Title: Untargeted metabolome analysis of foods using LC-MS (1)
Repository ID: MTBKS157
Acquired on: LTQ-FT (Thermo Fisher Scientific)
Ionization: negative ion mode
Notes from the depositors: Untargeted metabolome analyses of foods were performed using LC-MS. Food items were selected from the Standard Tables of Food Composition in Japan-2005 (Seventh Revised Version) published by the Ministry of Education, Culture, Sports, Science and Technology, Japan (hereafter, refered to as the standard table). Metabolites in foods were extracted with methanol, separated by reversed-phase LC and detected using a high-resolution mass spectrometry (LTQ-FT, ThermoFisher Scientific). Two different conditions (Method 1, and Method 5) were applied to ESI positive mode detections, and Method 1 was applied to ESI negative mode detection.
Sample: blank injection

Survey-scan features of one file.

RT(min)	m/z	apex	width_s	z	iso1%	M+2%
101.30	800.427	1.1e3	16	-	-	-
101.30	417.287	7.4e2	14	-	-	-
101.34	440.288	1.7e3	40	-	-	-
101.34	949.124	1.4e3	11	-	-	-
101.34	693.537	1.4e3	32	-	-	-
101.34	518.591	1.1e3	97	-	-	-
101.34	558.584	1.0e3	24	-	-	-
101.34	625.525	9.8e2	24	-	-	-
101.34	765.521	8.2e2	61	-	-	-
101.39	552.484	2.5e3	24	-	-	-
101.39	394.635	2.1e3	22	-	-	-
101.39	424.992	1.8e3	16	-	-	-
101.39	460.408	1.5e3	11	-	-	-
101.39	518.264	1.2e3	35	-	-	-
101.44	281.249	2.3e3	184	-	-	-
101.44	576.325	2.2e3	62	-	-	-
101.44	441.209	1.1e3	40	-	-	-
101.44	505.262	9.6e2	43	-	-	-
101.44	481.996	8.9e2	51	-	-	-
101.44	467.375	7.8e2	16	-	-	-
101.48	295.228	1.7e3	168	-	-	-
101.48	455.276	1.5e3	67	-	-	-
101.48	479.324	1.2e3	16	-	-	-
101.48	521.184	1.0e3	91	-	-	-
101.48	421.227	1.0e3	35	-	-	-
101.48	475.329	7.9e2	30	-	-	-
101.48	399.262	7.2e2	29	-	-	-
101.53	394.618	2.3e3	19	-	-	-
101.53	481.303	1.5e3	43	-	-	-
101.53	462.239	1.5e3	99	-	-	-
101.53	280.983	9.2e2	51	-	-	-
101.53	570.200	9.1e2	22	-	-	-
101.57	744.956	1.4e3	185	-	-	-
101.57	721.513	1.0e3	13	-	-	-
101.57	317.261	8.6e2	16	-	-	-
101.62	440.287	1.7e3	13	-	-	-
101.62	519.715	1.7e3	283	-	-	-
101.62	279.233	1.6e3	46	-	-	-
101.62	611.609	1.4e3	295	-	-	-
101.62	384.246	1.3e3	69	-	-	-
101.62	480.708	1.3e3	283	-	-	-
101.62	442.267	1.3e3	90	-	-	-
101.62	429.214	1.2e3	131	-	-	-
101.62	591.281	1.2e3	118	-	-	-
101.62	314.242	1.1e3	27	-	-	-
101.62	303.218	1.1e3	152	-	-	-
101.62	518.466	9.3e2	56	-	-	-
101.62	747.530	8.3e2	22	-	-	-
101.66	692.523	2.3e3	67	-	-	-
101.66	460.391	2.2e3	56	-	-	-
101.66	502.244	2.1e3	45	-	-	-
101.66	450.508	1.8e3	275	-	-	-
101.66	472.278	1.8e3	40	-	-	-
101.66	615.522	1.5e3	56	-	-	-
101.66	368.316	1.4e3	37	-	-	-
101.66	818.437	1.2e3	96	-	-	-
101.66	435.298	1.0e3	53	-	-	-
101.66	565.613	1.0e3	40	-	-	-
101.66	559.018	1.0e3	38	-	-	-
101.70	424.971	2.4e3	40	-	-	-
101.70	483.075	2.3e3	289	-	-	-
101.70	615.797	2.3e3	301	-	-	-
101.70	786.463	1.9e3	37	-	-	-
101.70	611.956	1.4e3	207	-	-	-
101.70	448.541	1.4e3	238	-	-	-
101.70	679.502	1.3e3	83	-	-	-
101.70	737.490	1.3e3	67	-	-	-
101.70	757.526	1.1e3	46	-	-	-
101.70	844.094	1.1e3	10	-	-	-
101.70	426.217	1.0e3	118	-	-	-
101.70	517.471	1.0e3	142	-	-	-
101.70	517.224	1.0e3	107	-	-	-
101.70	377.201	1.0e3	40	-	-	-
101.70	481.352	9.7e2	16	-	-	-
101.70	721.548	9.5e2	21	-	-	-
101.70	1205.965	8.6e2	19	-	-	-
101.75	637.504	2.5e3	34	1	40	-
101.75	920.765	2.1e3	48	-	-	-
101.75	424.981	1.9e3	40	-	-	-
101.75	502.233	1.6e3	24	-	-	-
101.75	493.131	1.3e3	93	-	-	-
101.75	353.228	1.3e3	54	-	-	-
101.75	853.610	1.2e3	21	-	-	-
101.75	459.220	1.1e3	91	-	-	-
101.75	359.263	1.1e3	66	-	-	-
101.75	448.262	1.1e3	147	-	-	-
101.75	655.553	9.2e2	26	-	-	-
101.75	520.844	8.8e2	24	-	-	-
101.79	1104.917	2.0e3	29	-	-	-
101.79	783.497	1.5e3	27	-	-	-
101.79	443.235	1.5e3	32	-	-	-
101.79	837.217	1.3e3	238	-	-	-
101.79	1129.423	1.3e3	165	-	-	-
101.79	467.375	1.2e3	32	-	-	-
101.79	737.510	1.2e3	165	-	-	-
101.79	474.257	1.2e3	42	-	-	-
101.79	501.212	1.1e3	110	-	-	-
101.79	422.267	7.2e2	24	-	-	-
101.83	659.530	2.3e3	43	-	-	-
101.83	673.510	1.9e3	54	-	-	-
101.83	458.207	1.8e3	107	-	-	-
101.83	705.500	1.7e3	75	-	-	-
101.83	1118.880	1.5e3	69	-	-	-
101.83	571.351	1.4e3	13	-	-	-
101.83	543.314	1.4e3	146	-	-	-
101.83	516.233	1.2e3	32	-	-	-
101.83	481.244	9.3e2	40	-	-	-
101.83	603.280	8.9e2	32	-	-	-
101.83	791.518	8.6e2	21	-	-	-
101.83	503.199	8.3e2	53	-	-	-
101.88	340.240	1.6e3	51	-	-	-
101.88	719.570	1.4e3	53	-	-	-
101.88	518.716	1.2e3	283	-	-	-
101.88	363.222	1.1e3	136	-	-	-
101.88	765.540	1.0e3	21	-	-	-
101.88	598.318	1.0e3	43	-	-	-
101.88	424.275	9.4e2	27	-	-	-
101.88	518.218	9.3e2	51	-	-	-
101.88	670.715	9.2e2	157	-	-	-
101.92	426.244	1.5e3	112	-	-	-
101.92	442.267	1.3e3	40	-	-	-
101.92	467.251	1.1e3	123	-	-	-
101.92	518.591	1.0e3	187	-	-	-
101.97	487.196	8.3e2	19	-	-	-
101.97	303.200	7.7e2	29	-	-	-
101.97	493.285	7.2e2	24	-	-	-
102.01	541.317	1.8e3	165	-	-	-
102.01	547.254	1.0e3	147	-	-	-
102.01	515.282	9.9e2	11	-	-	-
102.06	475.251	1.9e3	125	-	-	-
102.06	267.233	1.2e3	32	-	-	-
102.06	635.269	7.5e2	16	-	-	-
102.06	557.238	7.3e2	32	-	-	-
102.10	518.266	1.8e3	43	-	-	-
102.10	1089.248	1.5e3	93	-	-	-
102.10	944.944	1.5e3	255	-	-	-
102.10	455.279	1.5e3	56	-	-	-
102.10	368.322	1.3e3	19	-	-	-
102.10	873.128	1.1e3	27	-	-	-
102.10	457.276	1.0e3	16	-	-	-
102.10	757.507	9.7e2	16	-	-	-
102.10	779.520	8.9e2	24	-	-	-
102.10	614.045	8.8e2	27	-	-	-
102.15	472.278	1.8e3	40	-	-	-
102.15	438.254	1.1e3	105	-	-	-
102.15	445.232	9.4e2	61	-	-	-
102.19	634.294	1.4e3	69	-	-	-
102.19	643.535	1.4e3	77	-	-	-
102.19	747.530	1.1e3	37	-	-	-
102.19	516.728	1.0e3	80	-	-	-
102.19	574.958	1.0e3	29	-	-	-
102.19	479.324	9.4e2	180	-	-	-
102.19	579.245	9.0e2	35	-	-	-
102.19	844.095	8.7e2	27	-	-	-
102.19	482.212	8.7e2	94	-	-	-
102.19	477.230	7.4e2	19	-	-	-
102.23	394.614	2.3e3	24	-	-	-
102.23	424.966	2.1e3	16	-	-	-
102.23	1091.246	2.0e3	74	-	-	-
102.23	742.534	1.4e3	37	-	-	-
102.23	344.271	1.4e3	69	-	-	-
102.23	427.175	1.2e3	69	-	-	-
102.23	470.298	1.2e3	29	-	-	-
102.23	749.429	1.1e3	150	-	-	-
102.23	442.285	9.5e2	77	-	-	-
102.23	481.996	8.2e2	94	-	-	-
102.28	445.250	1.6e3	119	-	-	-
102.28	504.213	1.2e3	40	-	-	-
102.28	468.236	1.2e3	154	-	-	-
102.28	549.252	1.2e3	45	-	-	-
102.28	301.266	1.2e3	30	-	-	-
102.28	299.255	1.1e3	29	-	-	-
102.28	397.249	1.0e3	27	-	-	-
102.28	494.971	9.8e2	89	-	-	-
102.28	690.509	9.5e2	24	-	-	-
102.32	710.545	2.5e3	257	-	-	-
102.32	409.263	2.2e3	170	-	-	-
102.32	440.288	1.8e3	11	-	-	-
102.32	502.157	1.6e3	162	-	-	-
102.32	358.251	1.3e3	35	-	-	-
102.32	381.206	1.0e3	132	-	-	-
102.32	516.234	9.9e2	132	-	-	-
102.32	514.242	9.6e2	88	-	-	-
102.32	963.544	8.7e2	135	-	-	-
102.32	708.522	7.5e2	24	-	-	-
102.37	498.348	1.6e3	67	-	-	-
102.37	439.266	1.4e3	120	-	-	-
102.37	450.790	1.1e3	182	-	-	-
102.37	701.560	1.1e3	40	-	-	-
102.37	409.271	1.0e3	29	-	-	-
102.37	517.280	1.0e3	37	-	-	-
102.37	521.334	9.5e2	32	-	-	-
102.37	629.557	9.3e2	22	-	-	-
102.41	502.289	2.1e3	45	-	-	-
102.41	471.292	1.9e3	286	-	-	-
102.41	455.278	1.5e3	19	-	-	-
102.41	411.349	1.3e3	16	-	-	-
102.41	759.639	1.1e3	32	-	-	-
102.41	765.493	1.0e3	32	-	-	-
102.41	575.304	1.0e3	40	-	-	-
